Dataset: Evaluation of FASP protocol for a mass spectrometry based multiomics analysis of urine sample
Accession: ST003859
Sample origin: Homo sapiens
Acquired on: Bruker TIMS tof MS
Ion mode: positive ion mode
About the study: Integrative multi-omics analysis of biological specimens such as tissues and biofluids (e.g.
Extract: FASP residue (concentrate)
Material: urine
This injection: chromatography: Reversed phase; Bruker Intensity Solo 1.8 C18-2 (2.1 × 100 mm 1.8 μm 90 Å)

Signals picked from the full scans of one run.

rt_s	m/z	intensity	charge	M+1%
512	129.065	8.7e3	-	-
512	125.095	7.1e3	-	-
512	354.225	6.4e3	1	27
512	356.240	5.5e3	1	27
512	253.151	4.9e3	-	-
512	552.174	3.6e3	1	29
512	263.089	3.2e3	1	26
512	416.260	2.3e3	1	36
512	490.260	6.8e3	-	-
512	142.064	5.3e3	-	-
512	89.038	5.3e3	-	-
512	84.044	4.6e3	-	-
512	61.007	3.6e3	-	-
513	267.072	8.5e3	1	19
513	370.256	5.1e3	1	24
513	101.070	5.0e3	-	-
513	795.253	3.8e3	1	42
513	62.014	3.2e3	-	-
513	209.152	2.5e3	-	-
513	479.224	3.0e3	-	-
513	142.121	2.5e3	-	-
514	402.281	4.4e3	1	29
514	317.208	2.5e3	-	-
514	299.198	2.1e3	-	-
515	551.171	1.0e4	-	-
515	251.126	1.0e4	1	13
515	130.064	8.1e3	-	-
515	560.322	7.3e3	1	35
515	459.207	6.4e3	1	35
515	573.153	6.3e3	1	32
515	85.028	6.2e3	-	-
515	172.074	4.9e3	-	-
515	189.089	4.7e3	1	17
515	201.089	2.6e3	-	-
516	453.339	5.4e3	2	45
516	310.696	5.0e3	-	-
516	507.218	5.0e3	1	33
516	175.074	2.4e3	-	-
516	269.087	2.2e3	-	-
516	431.185	2.2e3	1	43
516	453.191	9.3e3	-	-
516	211.092	3.4e3	-	-
517	511.249	3.3e3	1	44
517	332.240	9.0e3	1	25
518	342.224	4.2e3	1	33
519	265.141	6.4e3	1	21
519	646.243	6.3e3	1	45
519	501.204	5.5e3	1	30
519	228.061	4.9e3	-	-
519	205.084	3.4e3	-	-
519	501.226	2.9e3	-	-
519	267.193	2.6e3	-	-
519	458.198	1.2e4	-	-
519	463.153	9.4e3	1	26
519	247.131	7.3e3	1	21
519	151.074	5.2e3	1	15
519	241.142	4.2e3	1	25
519	403.229	2.8e3	1	24
519	204.085	2.4e3	-	-
520	748.347	8.5e3	1	38
520	103.053	8.3e3	-	-
520	331.172	6.9e3	-	-
520	371.164	5.2e3	-	-
520	53.038	5.1e3	-	-
520	77.038	5.1e3	-	-
520	51.023	4.9e3	-	-
520	303.129	4.9e3	1	19
520	277.141	4.5e3	-	-
520	50.015	4.1e3	-	-
520	53.002	3.0e3	-	-
520	81.033	2.4e3	-	-
520	398.250	2.4e3	-	-
520	249.182	2.2e3	-	-
520	295.203	1.0e4	-	-
520	412.211	6.3e3	1	44
520	560.302	5.7e3	-	-
520	207.102	4.8e3	-	-
520	235.131	3.9e3	-	-
520	292.115	3.0e3	-	-
520	253.193	2.2e3	-	-
521	278.100	4.0e3	1	22
521	347.218	2.9e3	-	-
521	574.263	2.4e3	1	42
521	526.268	2.4e3	-	-
521	329.135	2.4e3	-	-
521	595.244	2.3e3	1	43
521	440.276	2.8e3	1	40
521	329.208	2.3e3	-	-
522	565.257	7.6e3	1	30
522	411.159	3.0e3	1	26
522	459.233	3.0e3	1	39
522	385.145	2.2e3	-	-
523	349.234	9.3e3	1	31
523	295.151	7.4e3	1	22
523	203.068	3.9e3	-	-
523	263.136	3.2e3	-	-
523	314.164	2.3e3	-	-
523	561.306	2.2e3	-	-
523	585.297	2.1e3	1	43
523	253.152	9.9e3	-	-
523	603.307	6.3e3	1	42
523	471.233	5.6e3	-	-
523	509.269	5.6e3	-	-
523	367.244	4.3e3	1	33
523	221.126	4.2e3	-	-
523	361.198	3.7e3	-	-
523	296.206	2.9e3	-	-
523	273.157	2.4e3	-	-
523	283.203	2.3e3	-	-
523	467.206	2.3e3	1	33
524	176.105	2.2e3	-	-
524	73.028	2.1e3	-	-
524	277.193	2.1e3	-	-
524	529.289	1.1e4	1	29
524	134.095	8.9e3	1	13
524	197.127	5.7e3	-	-
524	265.148	3.5e3	2	27
525	411.197	9.6e3	-	-
525	511.279	6.6e3	1	34
525	221.188	5.8e3	1	23
525	203.178	5.0e3	-	-
525	429.208	4.4e3	-	-
525	267.119	3.8e3	1	18
525	455.219	8.9e3	1	28
525	305.183	3.4e3	1	30
525	147.115	2.4e3	-	-
525	379.208	2.1e3	1	35
526	466.203	8.4e3	-	-
526	355.114	7.6e3	1	26
526	290.173	4.8e3	1	24
526	311.161	4.3e3	-	-
526	415.229	4.3e3	-	-
526	239.198	2.3e3	-	-
526	209.115	2.3e3	-	-
527	363.102	5.6e3	1	17
527	475.156	1.0e4	1	34
527	400.266	7.6e3	1	25
527	477.259	4.7e3	-	-
527	217.157	3.5e3	1	15
527	447.219	3.4e3	-	-
527	149.058	2.8e3	-	-
527	537.228	2.5e3	-	-
528	133.063	1.0e4	1	12
528	253.177	7.1e3	-	-
528	305.208	6.9e3	-	-
528	412.201	3.0e3	-	-
528	345.203	2.7e3	-	-
528	253.120	2.6e3	1	29
528	286.186	3.4e3	-	-
528	71.048	2.7e3	-	-
528	539.244	2.6e3	-	-
529	514.260	4.3e3	-	-
529	227.126	3.5e3	-	-
530	424.196	7.4e3	1	24
530	85.028	6.8e3	-	-
530	283.163	4.3e3	1	28
530	499.240	2.6e3	-	-
531	60.080	4.4e3	-	-
531	107.048	3.8e3	-	-
531	535.187	7.0e3	1	30
531	481.238	6.2e3	1	33
532	722.313	3.3e3	1	46
532	239.177	6.4e3	1	24
532	557.265	6.2e3	-	-
533	278.173	1.2e4	1	20
533	261.122	3.2e3	-	-
534	744.392	4.4e3	1	43
534	271.203	3.9e3	1	26
534	95.085	3.0e3	-	-
534	751.407	2.8e3	1	49
534	413.211	2.6e3	1	23
534	434.232	2.2e3	1	42
534	153.126	7.1e3	-	-
534	314.251	5.5e3	-	-
534	354.224	5.3e3	1	25
534	135.116	3.2e3	-	-
534	171.136	3.1e3	-	-
534	61.010	3.1e3	-	-
534	253.193	2.8e3	-	-
534	299.197	2.5e3	-	-
535	523.249	8.9e3	1	33
535	563.241	7.6e3	1	30
535	363.214	5.5e3	1	28
535	201.162	5.3e3	1	17
535	558.285	4.7e3	1	35
535	219.173	4.3e3	1	22
535	317.208	3.3e3	1	23
535	279.157	3.3e3	-	-
535	477.168	3.2e3	-	-
535	472.214	3.2e3	1	26
535	466.312	2.6e3	-	-
535	505.238	2.5e3	-	-
535	506.206	2.2e3	-	-
535	541.259	7.1e3	-	-
535	513.295	4.9e3	1	31
535	601.291	4.6e3	1	38
535	221.152	4.2e3	1	18
535	311.198	3.9e3	-	-
535	165.090	3.9e3	-	-
535	334.201	3.3e3	-	-
